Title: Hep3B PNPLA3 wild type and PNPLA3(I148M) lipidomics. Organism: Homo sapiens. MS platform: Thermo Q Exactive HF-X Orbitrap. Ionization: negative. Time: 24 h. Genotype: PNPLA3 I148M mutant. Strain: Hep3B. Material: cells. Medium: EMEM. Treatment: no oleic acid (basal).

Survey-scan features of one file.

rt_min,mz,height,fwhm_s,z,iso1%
11.95,467.447,1.5e5,44,-,-
11.95,1523.093,9.3e4,8,-,-
11.95,843.536,9.3e4,10,-,-
11.95,203.060,7.1e4,23,-,-
11.95,344.979,7.1e4,35,-,-
11.95,734.689,4.8e4,5,-,-
11.97,810.567,1.7e5,14,1,65
11.97,297.162,6.8e4,26,-,-
11.98,808.512,3.8e5,9,1,51
11.98,1506.054,2.2e5,4,1,69
11.98,481.332,1.6e5,23,-,-
11.98,1538.118,1.5e5,16,-,-
11.98,1486.083,1.4e5,9,1,83
11.98,743.595,1.3e5,19,-,-
11.98,1517.128,1.3e5,9,-,-
11.98,757.559,9.9e4,7,-,-
11.98,313.238,8.4e4,13,-,-
11.98,795.576,6.4e4,15,-,-
12.00,1510.085,3.0e5,8,1,86
12.00,900.499,1.9e5,10,1,60
12.00,294.179,9.2e4,11,-,-
12.00,1554.052,8.3e4,6,-,-
12.00,302.832,8.0e4,22,-,-
12.00,1653.092,7.9e4,3,-,-
12.00,717.526,7.5e4,6,-,-
12.00,207.088,5.4e4,27,-,-
12.01,1530.052,3.7e5,6,1,80
12.01,764.136,1.8e5,9,2,67
12.01,1550.112,1.7e5,15,1,60
12.01,770.496,1.5e5,9,-,-
12.01,770.718,1.5e5,10,-,-
12.01,758.405,1.4e5,8,-,-
12.03,894.483,2.5e5,7,1,56
12.03,955.553,1.7e5,7,1,46
12.03,736.551,1.4e5,15,-,-
12.03,878.511,1.2e5,9,-,-
12.03,1518.133,1.2e5,8,-,-
12.03,509.494,1.0e5,16,-,-
12.03,495.479,8.7e4,16,-,-
12.03,455.411,7.1e4,24,-,-
12.04,747.616,2.3e5,35,-,-
12.04,764.896,1.3e5,7,-,-
12.04,702.584,9.7e4,11,-,-
12.05,836.582,1.7e5,22,1,64
12.05,672.498,1.5e5,8,-,-
12.05,756.556,1.3e5,17,-,-
12.07,797.517,1.3e5,11,1,63
12.07,1496.067,9.1e4,8,-,-
12.07,896.495,7.9e4,10,-,-
12.07,766.151,6.5e4,5,-,-
12.07,914.583,6.3e4,10,-,-
12.08,473.283,1.6e5,25,1,40
12.08,698.514,1.2e5,11,-,-
12.08,898.570,7.0e4,4,-,-
12.08,908.564,6.9e4,3,-,-
12.08,499.436,6.5e4,19,-,-
12.08,482.336,6.3e4,22,-,-
12.08,1498.080,5.0e4,9,-,-
12.10,214.470,1.2e5,5,-,-
12.10,715.612,7.4e4,29,-,-
12.10,233.930,5.8e4,26,-,-
12.11,582.261,6.8e4,4,-,-
12.11,858.482,5.5e4,4,-,-
12.11,511.473,4.9e4,25,-,-
12.13,884.564,2.6e5,35,-,-
12.13,796.512,2.4e5,10,-,-
12.13,601.507,8.8e4,9,-,-
12.13,236.930,5.5e4,20,-,-
12.13,920.517,5.4e4,7,-,-
12.13,283.192,5.1e4,5,-,-
12.13,412.388,4.1e4,9,-,-
12.14,867.596,2.8e5,19,-,-
12.14,1275.795,1.2e5,7,1,90
12.14,621.521,7.7e4,7,-,-
12.14,586.628,7.4e4,7,-,-
12.14,725.520,5.3e4,15,-,-
12.14,269.212,4.7e4,16,-,-
12.14,462.322,4.6e4,16,-,-
12.16,861.550,2.9e5,7,-,-
12.16,696.488,2.8e5,8,1,55
12.16,453.431,1.7e5,48,1,28
12.16,846.528,1.6e5,9,1,54
12.16,888.499,1.4e5,8,1,54
12.16,1290.035,1.3e5,5,1,62
12.16,483.442,1.1e5,32,-,-
12.16,860.591,8.9e4,21,-,-
12.16,740.564,7.2e4,11,-,-
12.16,817.516,6.9e4,7,-,-
12.16,741.566,6.8e4,9,-,-
12.16,297.153,5.8e4,32,-,-
12.16,840.615,4.0e4,14,-,-
12.17,668.548,3.7e5,7,1,54
12.17,735.581,1.7e5,23,1,42
12.17,244.985,1.3e5,37,-,-
12.17,582.241,1.2e5,4,-,-
12.17,608.507,1.1e5,7,-,-
12.17,882.482,9.3e4,8,-,-
12.17,1120.022,9.0e4,3,-,-
12.17,956.486,6.0e4,7,-,-
12.17,302.827,4.7e4,11,-,-
